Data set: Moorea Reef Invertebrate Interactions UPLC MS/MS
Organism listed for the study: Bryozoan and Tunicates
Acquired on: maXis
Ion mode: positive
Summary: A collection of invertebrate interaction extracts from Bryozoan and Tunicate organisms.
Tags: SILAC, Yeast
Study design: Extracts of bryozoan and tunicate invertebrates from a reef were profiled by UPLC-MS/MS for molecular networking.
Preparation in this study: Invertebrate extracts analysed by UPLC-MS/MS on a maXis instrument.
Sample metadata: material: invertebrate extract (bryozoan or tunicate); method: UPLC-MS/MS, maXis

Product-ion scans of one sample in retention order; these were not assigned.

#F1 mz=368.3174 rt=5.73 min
mz,rel. int.
94.0695,0.026
117.0683,0.044
146.1044,0.041
147.1135,0.028
171.0721,0.026
225.1100,0.033
227.0599,0.026
250.0816,0.027
268.2584,0.041
268.2987,0.030
290.1299,0.026
341.2263,0.033
344.0428,0.029
368.3123,1.000

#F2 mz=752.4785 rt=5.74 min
mz,rel. int.
94.1178,0.053
289.1516,0.057
305.2209,0.055
333.2348,0.065
368.2496,0.059
368.3117,1.000
368.9343,0.054
369.3141,0.151
369.3687,0.071
371.3170,0.062
407.1547,0.119
409.1615,0.058
437.2098,0.085
633.9615,0.063

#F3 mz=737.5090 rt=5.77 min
mz,rel. int.
119.0869,0.169
199.1492,0.163
330.3294,0.176
330.3547,0.166
396.3504,0.205
397.1346,0.160
407.1371,0.169
420.7991,0.202
437.1931,0.277
463.1790,0.166
593.2226,0.169
615.7159,0.166
654.7318,0.186
737.5059,1.000

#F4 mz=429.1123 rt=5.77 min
mz,rel. int.
107.0860,0.758
119.0874,0.848
135.0814,0.788
161.1401,0.879
185.1349,0.788
200.0765,0.712
232.9388,0.848
279.1110,0.863
287.2002,0.863
294.9095,0.712
352.1884,0.727
359.8742,1.000
368.8645,0.727
371.8846,0.758

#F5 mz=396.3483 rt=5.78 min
mz,rel. int.
112.0889,0.428
118.8830,0.455
154.9418,0.536
171.8482,0.482
194.0956,0.482
252.2629,0.455
264.8694,0.428
284.9260,0.420
294.2471,0.437
301.8216,0.482
336.3217,0.759
337.3209,1.000
349.8889,0.589
374.0970,0.509

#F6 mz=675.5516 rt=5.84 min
mz,rel. int.
125.1437,0.225
156.0388,0.370
264.2680,0.300
318.2448,0.251
349.1474,0.260
352.3231,0.238
396.3569,0.339
397.1301,0.264
429.8142,0.282
502.4967,0.388
503.4951,0.273
518.4958,0.388
520.5092,1.000
521.5149,0.661

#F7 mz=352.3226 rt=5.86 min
mz,rel. int.
66.0286,0.800
90.8641,0.846
102.9303,0.815
104.0776,0.892
109.0999,0.723
121.0635,0.708
153.0412,0.861
169.1341,0.785
183.0782,0.738
225.2411,0.723
292.2970,0.708
310.3079,0.785
339.1825,0.908
352.3194,1.000

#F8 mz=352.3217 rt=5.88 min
mz,rel. int.
74.9685,0.562
105.0722,0.835
119.0803,0.616
162.9502,0.699
167.0224,0.589
194.1869,0.658
198.1790,0.603
235.1721,0.658
256.2906,0.835
275.8506,0.589
292.2952,0.630
310.3121,0.644
312.3188,0.616
336.3242,1.000

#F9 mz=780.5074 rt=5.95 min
mz,rel. int.
136.0725,0.099
184.0676,0.091
322.1385,0.099
352.3150,0.099
395.8194,0.088
396.3415,1.000
397.3492,0.328
407.1422,0.139
437.1732,0.093
516.2948,0.120
543.2661,0.103
569.1765,0.112
647.1044,0.088
704.0936,0.088

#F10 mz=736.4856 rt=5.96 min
mz,rel. int.
260.0169,0.269
271.1241,0.180
293.0677,0.198
340.1762,0.163
352.3102,0.261
385.6877,0.163
396.3452,0.714
398.3560,0.163
407.1433,1.000
408.1500,0.438
447.7162,0.184
461.2843,0.163
482.3268,0.194
736.4850,0.198

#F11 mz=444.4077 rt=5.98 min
mz,rel. int.
139.0327,0.373
145.0318,0.431
154.9419,0.353
190.0793,0.392
236.1498,1.000
265.7183,0.359
317.1568,0.379
331.1825,0.340
338.3377,0.693
339.3369,0.347
380.3515,0.366
382.3638,0.693
441.3753,0.595
442.3903,0.542

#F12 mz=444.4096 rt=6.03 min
mz,rel. int.
104.1021,0.175
129.1205,0.175
132.0992,0.353
145.0965,0.172
184.0700,0.178
224.2069,0.184
231.0365,0.169
331.1852,0.234
338.3379,0.172
359.7122,0.184
382.3674,1.000
383.3653,0.241
423.3163,0.181
426.4064,0.181

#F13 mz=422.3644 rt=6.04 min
mz,rel. int.
132.1067,0.164
143.0030,0.161
147.0415,0.177
158.0496,0.192
222.9043,0.170
228.2214,0.158
302.0395,0.158
324.0515,0.177
335.9746,0.167
356.3487,0.248
357.3510,0.251
420.3443,0.226
420.3876,0.220
422.3607,1.000

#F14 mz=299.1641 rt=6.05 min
mz,rel. int.
106.0942,0.881
112.0953,0.643
121.0265,0.560
131.0003,0.560
136.0842,0.536
136.9309,1.000
137.1280,0.631
139.1266,0.607
146.0660,0.583
162.9377,0.536
184.0721,0.869
210.9710,0.619
236.9356,0.560
274.9894,0.560

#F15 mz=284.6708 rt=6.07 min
mz,rel. int.
131.0868,0.810
135.0767,0.746
138.9647,0.793
176.9913,0.968
185.2242,0.810
193.0303,1.000
193.1353,0.746
202.1383,0.778
235.0534,0.905
236.0852,0.905
242.9679,0.857
244.9375,0.762
251.0986,0.778
278.9416,0.746

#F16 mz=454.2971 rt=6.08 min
mz,rel. int.
140.0500,0.106
153.0304,0.173
156.0853,0.104
168.0739,0.141
173.0942,0.112
191.0953,0.119
196.0728,0.464
218.9193,0.114
232.0563,0.108
244.0107,0.116
276.7796,0.116
312.1223,0.104
313.2716,1.000
314.2754,0.250

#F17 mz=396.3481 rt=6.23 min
mz,rel. int.
123.1010,0.046
131.0801,0.039
147.1113,0.035
163.0166,0.051
166.0551,0.036
252.8102,0.039
267.1147,0.040
281.8662,0.035
295.1866,0.037
314.2101,0.040
336.3227,0.044
338.3396,0.338
382.3649,0.106
396.3436,1.000

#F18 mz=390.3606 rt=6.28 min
mz,rel. int.
104.0706,0.177
132.1021,0.142
167.1232,0.103
228.0055,0.101
256.2659,0.101
266.2919,0.128
298.3083,1.000
299.3151,0.297
314.8593,0.115
326.3498,0.104
338.9603,0.115
342.3372,0.220
343.3374,0.175
390.3557,0.798

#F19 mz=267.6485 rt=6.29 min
mz,rel. int.
109.1460,0.567
130.0303,0.557
135.1186,0.577
136.9332,0.577
147.1138,0.546
149.1351,0.474
150.8963,0.464
159.9836,1.000
184.0762,0.804
216.9792,0.474
236.0612,0.649
239.1362,0.526
257.2635,0.505
265.7578,0.577

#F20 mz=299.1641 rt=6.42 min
mz,rel. int.
104.1058,1.000
118.9201,0.586
131.0024,0.291
139.0304,0.363
162.9449,0.296
180.9602,0.274
184.0724,0.285
192.9549,0.402
215.0783,0.268
228.9852,0.352
250.2862,0.296
258.0420,0.447
259.1039,0.285
281.0316,0.262

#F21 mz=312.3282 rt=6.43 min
mz,rel. int.
105.1111,0.194
138.0051,0.182
139.0304,0.205
149.0061,0.240
154.9543,0.174
162.9428,0.221
210.9765,0.217
220.9487,0.178
237.0764,0.178
258.0228,0.213
259.0590,0.236
269.1140,0.194
296.9213,0.209
312.3240,1.000

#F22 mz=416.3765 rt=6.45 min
mz,rel. int.
104.1104,0.431
111.0534,0.439
145.1063,0.504
200.0993,0.439
228.0625,0.447
249.0013,0.521
258.0522,0.455
289.8697,0.455
304.2007,0.415
312.3355,0.488
324.3243,0.911
325.3235,1.000
377.2937,0.415
380.1619,0.455

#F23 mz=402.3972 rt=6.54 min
mz,rel. int.
279.3170,0.095
283.2626,0.118
306.8947,0.087
312.3240,0.082
314.3435,0.078
326.8645,0.078
338.3412,0.197
339.3387,0.117
340.3552,1.000
341.3579,0.158
342.3650,0.095
384.3834,0.212
400.3729,0.205
402.3934,0.614

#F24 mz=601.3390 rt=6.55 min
mz,rel. int.
98.9837,0.076
135.0074,0.074
155.0100,0.348
175.1150,0.092
264.2969,0.077
267.2653,0.083
323.1068,0.076
324.2627,0.087
330.2245,0.083
335.0783,0.117
341.3026,1.000
342.3062,0.387
343.3228,0.080
542.2516,0.102

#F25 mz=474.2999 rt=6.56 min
mz,rel. int.
158.0346,0.242
160.0739,0.211
176.9933,0.910
182.0600,0.234
196.0708,0.215
213.0965,0.211
236.1470,0.305
294.8138,0.219
306.2052,0.230
316.3816,0.289
339.2820,0.223
351.2857,0.473
431.2533,1.000
432.2535,0.629

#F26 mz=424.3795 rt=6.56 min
mz,rel. int.
112.1121,0.744
137.1303,0.782
158.9962,0.680
167.0483,0.910
177.9956,0.628
186.1050,0.654
233.0026,0.667
251.2374,0.705
266.2049,0.820
286.2336,0.641
313.8078,0.705
365.1494,0.615
422.3469,0.680
424.3784,1.000

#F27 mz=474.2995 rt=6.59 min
mz,rel. int.
104.1069,0.282
138.0799,0.250
176.9911,0.606
195.0066,0.292
228.2274,0.255
233.0542,0.338
236.1488,0.468
237.1101,0.269
264.1967,0.250
334.8890,0.333
361.1405,0.685
431.2543,1.000
432.2599,0.491
437.3232,0.273

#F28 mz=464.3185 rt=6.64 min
mz,rel. int.
182.0519,0.591
224.0606,0.557
224.1499,0.625
243.1165,0.557
275.1143,0.682
284.0502,0.602
287.2234,0.580
292.3007,1.000
294.3159,0.602
383.1646,0.966
385.2909,0.602
388.8383,0.648
423.1216,0.591
438.7338,0.625

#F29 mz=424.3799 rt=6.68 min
mz,rel. int.
83.0994,0.237
119.9653,0.228
171.0746,0.237
196.9963,0.237
220.9307,0.345
252.1458,0.310
271.2517,0.237
281.2114,0.237
299.2560,0.263
322.8992,0.224
340.1247,0.228
364.9399,0.228
368.8907,0.216
424.3741,1.000

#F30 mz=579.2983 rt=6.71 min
mz,rel. int.
98.0972,0.062
104.1061,0.169
137.1372,0.066
150.0542,0.063
155.0105,0.146
180.0687,0.066
184.0737,0.090
213.1864,0.069
263.1276,0.064
265.0931,0.069
301.1404,1.000
302.1449,0.284
303.1499,0.084
535.2598,0.067

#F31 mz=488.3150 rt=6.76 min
mz,rel. int.
121.0877,0.245
176.9926,0.566
177.9902,0.260
194.9972,0.236
272.1863,0.245
286.3041,0.250
325.1478,0.250
350.9984,0.241
384.3803,0.297
399.3014,0.288
427.2621,0.340
445.2675,1.000
445.3123,0.311
446.2670,0.717

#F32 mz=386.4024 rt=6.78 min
mz,rel. int.
119.0870,0.261
142.0443,0.261
156.1731,0.251
199.2025,0.261
212.2365,0.312
223.1122,0.271
224.9371,0.256
230.9850,0.312
277.8432,0.281
324.3276,0.518
324.3608,1.000
351.7145,0.266
384.3850,0.437
386.4011,0.910

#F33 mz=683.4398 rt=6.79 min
mz,rel. int.
140.0440,0.155
185.0808,0.132
189.0224,0.135
193.0690,0.144
380.3436,0.158
403.2262,0.161
487.2759,0.138
501.4268,0.135
542.4993,0.305
543.4979,0.276
639.2790,0.440
640.2740,0.135
669.2396,0.147
683.4317,1.000

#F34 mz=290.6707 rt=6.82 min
mz,rel. int.
111.1140,0.585
112.9898,0.622
121.1053,0.695
136.9336,1.000
184.0724,0.927
193.9572,0.622
199.1015,0.646
210.9649,0.866
224.8992,0.720
228.9702,0.598
241.0033,0.963
242.0636,0.634
276.0757,0.659
281.9727,0.610

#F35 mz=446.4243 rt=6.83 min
mz,rel. int.
147.1232,0.057
184.0729,0.079
186.9716,0.074
198.9696,0.061
207.8593,0.058
221.9255,0.065
279.1310,0.069
384.3808,0.774
385.3838,0.264
388.3488,0.060
403.7935,0.061
404.9935,0.061
405.1416,0.059
446.4217,1.000

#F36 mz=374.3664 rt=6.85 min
mz,rel. int.
95.0832,0.149
122.0374,0.144
122.0819,0.154
136.9254,0.211
155.0633,0.149
163.9905,0.119
189.9588,0.130
206.1881,0.119
222.8984,0.141
285.0169,0.135
326.3369,1.000
327.3418,0.488
337.8804,0.171
357.3771,0.125

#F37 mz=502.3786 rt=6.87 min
mz,rel. int.
177.9948,0.083
200.1998,1.000
201.2032,0.208
232.9691,0.075
272.0912,0.073
295.0699,0.079
397.0433,0.075
397.7332,0.075
399.7627,0.082
402.1204,0.093
461.2351,0.109
461.2435,0.086
461.2593,0.095
502.3744,0.435

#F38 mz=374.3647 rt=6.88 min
mz,rel. int.
70.0576,0.230
94.0657,0.272
127.0310,0.249
136.9533,0.286
145.9962,0.258
228.9791,0.281
289.2768,0.230
296.3320,0.230
310.1051,0.212
325.1640,0.217
326.3397,1.000
327.3400,0.253
349.1713,0.212
374.3625,0.369

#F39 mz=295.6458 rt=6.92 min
mz,rel. int.
93.0557,0.322
112.9899,0.335
123.0479,0.382
136.9311,1.000
154.9410,0.553
158.9635,0.329
179.1015,0.395
184.0714,0.388
197.0217,0.362
210.8465,0.342
214.9121,0.474
228.9789,0.362
240.0912,0.540
264.2193,0.355

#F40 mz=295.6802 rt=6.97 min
mz,rel. int.
97.0618,0.361
118.9211,0.368
121.1052,0.361
136.9299,1.000
154.9387,0.632
172.9555,0.389
181.0576,0.389
210.9664,0.458
215.9922,0.389
222.0617,0.444
234.9313,0.361
240.0971,0.431
258.0674,0.361
275.1608,0.382

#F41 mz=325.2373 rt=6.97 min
mz,rel. int.
112.9898,0.855
140.0335,0.622
154.0025,0.522
184.0755,0.533
210.9756,0.589
215.1978,0.767
229.9794,0.511
236.9354,0.589
238.9542,0.522
239.9360,0.511
247.1056,0.522
249.9464,0.633
304.6794,1.000
318.2025,0.633

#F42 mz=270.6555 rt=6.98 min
mz,rel. int.
111.1160,0.369
118.9155,0.305
119.0847,0.312
131.0890,0.312
136.9312,1.000
143.0838,0.319
154.9418,0.567
172.9510,0.418
174.9491,0.305
180.9612,0.369
193.9736,0.347
210.9647,0.305
214.9207,0.312
237.1191,0.347

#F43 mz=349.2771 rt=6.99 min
mz,rel. int.
95.0869,0.264
97.0637,0.200
112.1205,0.234
123.0804,0.400
136.9486,0.230
151.0719,0.208
159.1165,0.217
167.0662,0.200
179.1439,1.000
184.0728,0.426
185.0780,0.238
197.8208,0.238
251.1805,0.208
293.2156,0.302

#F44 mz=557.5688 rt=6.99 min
mz,rel. int.
186.0771,0.227
215.8139,0.124
220.9308,0.149
256.2625,1.000
257.2665,0.246
284.2946,0.664
285.2924,0.229
288.1592,0.132
310.3187,0.129
358.6676,0.124
367.3174,0.132
415.7629,0.129
449.2415,0.151
555.1614,0.124

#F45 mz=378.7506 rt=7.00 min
mz,rel. int.
109.1021,0.753
123.0853,0.685
124.8703,0.644
131.0844,0.603
146.9543,0.603
167.1536,0.603
262.1605,0.767
280.8814,0.726
312.3155,0.630
317.1071,0.753
326.8932,0.616
340.1689,0.671
346.6522,0.685
376.3185,1.000

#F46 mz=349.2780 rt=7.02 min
mz,rel. int.
109.0647,0.318
123.0795,1.000
139.8313,0.477
151.1121,0.326
177.9904,0.341
179.1422,0.697
202.1695,0.386
203.0499,0.333
218.1050,0.341
226.9971,0.356
271.9732,0.402
290.9607,0.477
323.2750,0.439
347.1934,0.364

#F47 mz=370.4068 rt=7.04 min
mz,rel. int.
50.0622,0.126
80.9075,0.163
136.9299,0.174
141.0615,0.146
205.0157,0.135
212.2377,0.166
224.2304,0.124
230.2469,0.194
250.2545,0.157
251.1772,0.141
253.9208,0.149
266.2825,0.141
269.2736,0.129
370.4047,1.000

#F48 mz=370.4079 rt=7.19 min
mz,rel. int.
122.0349,0.213
136.9252,0.178
172.9501,0.225
196.0065,0.202
202.2132,0.295
205.8166,0.182
230.2597,0.182
261.7192,0.163
291.1604,0.186
310.1817,0.221
342.8665,0.167
355.3752,0.198
357.1546,0.171
370.4024,1.000

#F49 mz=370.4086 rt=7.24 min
mz,rel. int.
107.0694,0.064
147.0338,0.056
184.2041,0.094
202.2155,0.208
212.2436,0.064
231.2479,0.057
233.1391,0.059
291.1953,0.057
309.1722,0.096
313.0224,0.067
323.2247,0.067
330.9042,0.076
352.4084,0.085
370.4045,1.000

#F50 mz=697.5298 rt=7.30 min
mz,rel. int.
311.2549,0.373
362.3477,0.246
387.3028,0.241
538.5061,0.246
542.4896,1.000
544.5037,0.693
556.5049,0.548
557.5204,0.531
558.5167,0.360
558.5690,0.246
561.5122,0.333
640.4647,0.750
641.4631,0.509
695.4204,0.404

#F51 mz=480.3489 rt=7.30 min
mz,rel. int.
142.1290,0.302
155.0756,0.281
174.1543,0.250
184.0708,0.297
209.9376,0.297
290.1401,0.260
298.3177,0.266
303.1049,0.286
308.3304,1.000
309.3406,0.260
324.2017,0.266
326.3410,0.422
405.8462,0.297
406.3086,0.312

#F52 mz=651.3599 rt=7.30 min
mz,rel. int.
146.9856,0.395
207.1029,0.403
226.9970,0.411
239.1264,0.387
259.1261,0.395
267.1369,0.395
283.0193,1.000
284.0200,0.419
284.0437,0.557
459.2405,0.427
471.2870,0.500
512.2446,0.427
516.9957,0.403
651.3549,0.823

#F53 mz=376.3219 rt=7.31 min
mz,rel. int.
118.9198,0.344
136.9328,1.000
154.9423,0.492
158.1060,0.359
161.1324,0.367
196.1264,0.359
208.1259,0.406
235.1630,0.367
239.1817,0.375
274.2605,0.469
317.1921,0.406
328.8379,0.453
337.2260,0.352
343.1800,0.391

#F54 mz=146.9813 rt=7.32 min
mz,rel. int.
97.9928,0.494
103.0515,0.527
105.9467,0.154
119.0608,1.000
122.0175,0.385
130.0572,0.341
133.0777,0.275

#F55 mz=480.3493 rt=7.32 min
mz,rel. int.
95.0191,0.264
104.1040,0.236
174.1515,0.457
249.1043,0.231
308.3291,1.000
309.3299,0.356
311.1566,0.250
323.7005,0.231
326.3399,0.577
327.3504,0.361
355.2243,0.298
365.2974,0.236
425.8281,0.245
437.3230,0.245

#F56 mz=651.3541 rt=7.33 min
mz,rel. int.
203.0498,0.372
283.0226,1.000
283.9666,0.372
294.1515,0.455
296.3011,0.413
379.2231,0.455
435.1130,0.397
437.2939,0.405
471.2826,0.628
472.3022,0.397
483.8570,0.405
603.0873,0.438
614.2999,0.479
651.3543,0.785

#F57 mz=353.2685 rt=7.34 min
mz,rel. int.
95.0869,0.533
102.0062,0.500
121.0351,0.489
154.9392,1.000
159.1214,0.567
185.0481,0.544
216.9840,0.489
221.0430,0.533
234.1483,0.522
253.1828,0.456
271.1436,0.600
279.1273,0.489
291.1028,0.500
331.1283,0.567

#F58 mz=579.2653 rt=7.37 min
mz,rel. int.
114.1088,0.078
153.8519,0.076
187.0926,0.088
194.1094,0.084
194.9999,0.079
325.2159,0.113
369.3318,0.120
369.3589,0.087
370.3357,0.110
469.3588,0.112
472.2796,0.076
535.2680,1.000
536.2729,0.294
537.2700,0.189

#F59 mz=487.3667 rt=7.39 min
mz,rel. int.
121.1032,0.135
186.1025,0.126
217.1399,0.131
220.0895,0.131
220.9342,0.115
257.2707,0.117
295.9627,0.129
311.3326,0.131
369.2256,0.126
388.0239,0.117
388.3100,0.133
421.1736,0.117
475.8629,0.129
487.3608,1.000

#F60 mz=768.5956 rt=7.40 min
mz,rel. int.
123.1120,0.155
149.0936,0.158
184.0735,1.000
185.0796,0.255
361.1133,0.170
369.2967,0.176
388.2879,0.225
459.2753,0.170
596.9788,0.179
614.4982,0.170
651.6571,0.170
719.5206,0.170
766.5624,0.301
768.5939,0.161

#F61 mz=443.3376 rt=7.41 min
mz,rel. int.
95.0852,0.109
99.0808,0.105
104.1124,0.125
109.1002,0.113
114.0602,0.111
123.1143,0.100
171.1349,0.180
186.1867,0.103
297.2062,0.098
298.3078,0.163
301.2247,0.105
303.2232,0.094
311.3046,0.113
443.3366,1.000

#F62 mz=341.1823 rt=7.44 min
mz,rel. int.
95.0869,1.000
125.0015,0.510
132.9974,0.448
135.1160,0.490
152.9331,0.500
165.0235,0.875
172.9568,0.490
182.0760,0.594
182.9950,0.542
183.0461,0.531
183.1161,0.583
185.1024,0.510
242.1222,0.594
296.2909,0.552

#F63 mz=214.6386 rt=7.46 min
mz,rel. int.
95.0849,0.689
98.9776,0.333
112.9887,0.522
125.9839,0.344
130.0343,0.533
131.0039,1.000
132.0059,0.444
133.0041,0.478
143.0122,0.267
149.0173,0.567
151.0033,0.544
152.9526,0.411
181.0198,0.433
199.1712,0.056

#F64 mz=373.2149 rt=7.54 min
mz,rel. int.
104.0695,0.543
169.1550,0.598
171.0616,0.522
174.1371,0.522
177.9955,0.522
211.1005,0.500
216.9783,0.522
224.0220,0.554
273.0992,0.620
275.7978,0.533
281.0414,0.500
295.1916,1.000
331.2173,0.978
373.2157,0.870

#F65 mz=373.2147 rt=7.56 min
mz,rel. int.
110.9819,0.556
112.0283,0.578
117.0747,0.578
119.0239,0.511
131.0050,0.656
145.1012,0.611
202.0845,0.556
219.1735,0.578
221.1378,0.589
223.0527,0.944
295.1982,1.000
313.2061,0.589
331.2098,0.711
359.2404,0.533

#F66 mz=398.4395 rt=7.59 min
mz,rel. int.
95.0850,0.137
119.1064,0.166
156.1747,0.179
174.1031,0.132
177.1210,0.137
196.0819,0.148
221.1852,0.158
229.9914,0.137
230.2451,0.211
317.1567,0.142
326.2103,0.150
331.1105,0.148
377.2037,0.142
398.4349,1.000

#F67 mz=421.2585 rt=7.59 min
mz,rel. int.
128.0373,0.539
131.0799,0.583
136.1073,0.561
147.1155,0.571
173.0968,0.571
175.1255,0.681
180.0820,0.561
184.0755,1.000
195.1000,0.549
216.1003,0.549
281.1716,0.725
318.2593,0.539
331.2190,0.527
336.2734,0.747

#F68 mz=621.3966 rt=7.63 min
mz,rel. int.
131.0867,0.174
140.9600,0.198
194.0842,0.188
200.1973,0.163
305.8188,0.170
313.6861,0.198
325.6501,0.240
338.1214,0.167
344.1920,0.260
373.2088,0.219
439.8054,0.257
529.3275,0.194
579.2855,0.167
621.3904,1.000

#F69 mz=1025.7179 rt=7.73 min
mz,rel. int.
175.1784,0.190
351.2302,0.203
367.1908,1.000
368.1916,0.661
373.2095,0.277
388.2513,0.190
394.3311,0.248
474.7789,0.256
659.2829,0.384
691.3180,0.934
692.3145,0.579
693.3132,0.219
697.4721,0.256
697.5529,0.211

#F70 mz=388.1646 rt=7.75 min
mz,rel. int.
132.0908,0.563
135.9219,0.644
159.0214,0.644
170.9657,0.610
177.9961,0.713
200.2005,0.667
214.0145,1.000
265.2649,0.724
275.1447,0.575
296.3270,0.874
341.3848,0.598
348.1950,0.621
349.3651,0.621
349.8039,0.598

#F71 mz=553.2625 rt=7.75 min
mz,rel. int.
106.0601,0.071
138.0332,0.071
164.0696,0.088
169.0156,0.073
184.0696,0.103
256.2653,0.200
367.3278,0.075
369.3278,0.137
419.1736,0.085
533.2539,0.168
550.2596,0.107
551.2610,0.137
551.4102,0.071
553.2578,1.000

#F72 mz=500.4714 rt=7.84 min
mz,rel. int.
119.8478,0.213
158.9648,0.265
168.0781,0.213
177.9930,0.202
189.1263,0.229
200.1995,0.672
207.0629,0.213
225.1310,0.198
244.2258,1.000
283.2605,0.735
284.2712,0.202
355.2195,0.213
367.7690,0.217
500.4691,0.968

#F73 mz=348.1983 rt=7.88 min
mz,rel. int.
121.1009,0.175
124.9948,0.110
171.1268,0.092
175.0308,0.102
219.1747,1.000
220.1793,0.153
236.1157,0.100
302.8869,0.149
313.2091,0.093
317.1461,0.228
318.1423,0.092
334.9072,0.105
335.1518,0.250
336.1550,0.205

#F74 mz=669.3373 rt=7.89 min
mz,rel. int.
267.1241,0.507
313.1165,0.599
349.2569,0.447
369.1826,0.863
370.1879,0.538
514.4901,0.606
532.5093,1.000
533.5068,0.810
557.2023,0.500
581.2444,0.515
613.2675,0.962
613.3147,0.447
614.2686,0.561
667.4362,0.568

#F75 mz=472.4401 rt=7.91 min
mz,rel. int.
116.9952,0.064
122.0813,0.116
161.9643,0.065
166.0242,0.065
173.0943,0.072
188.1429,0.068
210.1337,0.067
228.2304,0.079
283.2612,1.000
284.2611,0.270
285.2826,0.067
356.3213,0.068
391.7466,0.079
455.2132,0.073

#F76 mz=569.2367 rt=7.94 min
mz,rel. int.
104.1105,0.679
105.1111,0.273
134.0317,0.305
135.1230,0.267
137.0954,0.305
137.1359,0.310
157.1009,0.273
182.0546,0.273
184.0711,1.000
248.8095,0.262
270.1591,0.267
352.4162,0.262
372.8711,0.294
513.3309,0.695

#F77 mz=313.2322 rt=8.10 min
mz,rel. int.
124.9835,0.609
125.1415,0.641
139.0014,0.688
156.0602,1.000
177.0572,0.703
217.7816,0.797
257.2422,0.844
259.1290,0.688
265.9222,0.625
268.3277,0.875
281.0478,0.688
281.1112,0.609
295.1944,0.609
311.2124,0.641

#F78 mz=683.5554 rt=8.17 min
mz,rel. int.
144.0187,0.125
162.0273,0.480
260.2598,0.096
338.3470,0.090
526.4954,0.436
527.5024,0.102
542.4858,0.118
543.4870,0.101
544.5051,1.000
545.5146,0.483
546.5113,0.162
560.4977,0.199
560.5571,0.096
681.5291,0.440

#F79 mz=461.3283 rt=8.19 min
mz,rel. int.
106.0714,0.506
109.1019,1.000
139.0793,0.597
142.0182,0.758
173.0964,0.597
183.1045,0.758
184.0644,0.517
231.1417,0.609
251.1044,0.597
313.1978,0.552
326.2420,0.621
349.2372,0.655
373.1620,0.552
445.3340,0.517

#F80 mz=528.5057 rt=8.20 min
mz,rel. int.
183.0861,0.067
244.2243,0.298
246.2367,0.062
272.2578,0.277
283.2588,0.217
311.2943,0.199
340.7482,0.071
383.9158,0.074
505.2607,0.206
513.2261,0.239
514.2401,0.098
515.2420,1.000
515.4944,0.064
518.2296,0.065

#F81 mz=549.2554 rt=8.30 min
mz,rel. int.
104.1065,0.035
244.2263,0.084
272.2577,0.048
476.2221,0.328
477.2252,0.073
477.2602,0.036
493.2451,0.041
503.2408,0.253
504.2461,0.106
505.2567,0.144
506.2583,0.039
521.2522,0.357
522.2576,0.094
549.2477,1.000

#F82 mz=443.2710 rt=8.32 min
mz,rel. int.
137.0580,0.167
152.9503,0.171
175.0386,0.144
208.7692,0.151
256.2633,0.151
303.2157,0.164
315.2291,0.151
323.2261,0.334
326.9003,0.171
341.2347,1.000
359.2430,0.776
360.2486,0.221
362.3080,0.147
383.3022,0.177

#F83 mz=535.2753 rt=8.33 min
mz,rel. int.
163.0695,0.065
184.0754,0.096
199.1658,0.064
217.1159,0.061
297.7166,0.064
372.3944,0.060
384.1072,0.064
422.8206,0.073
437.1272,0.060
461.2670,0.078
508.2745,0.072
515.2540,0.083
533.2546,0.366
535.2676,1.000

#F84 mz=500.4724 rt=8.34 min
mz,rel. int.
104.0735,0.095
129.9800,0.085
146.0370,0.091
195.0526,0.096
199.1461,0.091
215.0168,0.101
255.2252,0.196
283.2617,1.000
284.2701,0.149
285.2664,0.145
311.2928,0.722
312.3022,0.235
359.2431,0.312
498.4514,0.103

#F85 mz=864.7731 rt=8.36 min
mz,rel. int.
184.0723,0.256
230.9271,0.064
237.1433,0.079
381.8844,0.064
397.3202,0.065
465.2441,0.125
465.2705,0.065
502.8520,0.068
503.4097,0.065
506.4543,1.000
507.4550,0.515
508.4584,0.136
508.5173,0.081
862.6575,0.096

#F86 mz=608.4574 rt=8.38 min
mz,rel. int.
201.1663,0.714
207.1187,0.610
217.1187,0.701
289.1952,0.649
311.2944,0.662
315.1722,0.636
324.2155,0.753
334.3026,1.000
341.1237,0.636
359.2362,0.623
367.2061,0.675
430.3584,0.727
563.5479,0.662
606.5143,0.675

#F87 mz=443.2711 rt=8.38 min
mz,rel. int.
131.0046,0.250
193.1101,0.172
200.0086,0.199
213.1483,0.169
268.1843,0.189
323.2270,0.848
324.2296,0.257
341.2340,1.000
342.2388,0.182
343.2352,0.196
359.2445,0.997
360.2500,0.304
377.2554,0.223
384.1264,0.166

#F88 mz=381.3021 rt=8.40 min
mz,rel. int.
112.0268,0.574
131.0021,0.390
149.0124,0.605
155.0828,0.349
157.1021,0.549
167.0171,0.390
197.1302,0.533
223.0478,0.456
323.2207,0.364
324.2208,0.600
341.2360,0.938
345.2262,0.364
359.2424,1.000
360.2494,0.528

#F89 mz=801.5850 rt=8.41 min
mz,rel. int.
184.0718,1.000
341.2344,0.182
381.2980,0.246
397.2508,0.089
405.3009,0.091
415.1948,0.078
415.2720,0.160
441.3290,0.102
443.2651,0.694
444.2703,0.226
447.2921,0.102
461.2777,0.257
681.5283,0.149
755.5691,0.094

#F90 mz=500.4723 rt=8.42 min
mz,rel. int.
186.1871,0.065
245.1207,0.066
249.2641,0.063
255.2298,0.090
256.2607,0.077
283.2631,0.725
284.2667,0.146
298.3069,0.090
311.2928,1.000
311.3507,0.064
312.2967,0.303
313.3030,0.080
325.2406,0.069
498.4498,0.116

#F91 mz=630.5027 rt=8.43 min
mz,rel. int.
107.9623,0.219
165.1255,0.252
184.0713,0.219
275.1769,0.257
278.2472,0.314
283.2595,0.233
328.3186,1.000
361.1689,0.229
401.2986,0.224
502.4575,0.248
569.4606,0.233
607.4562,0.257
627.5128,0.486
628.5178,0.248
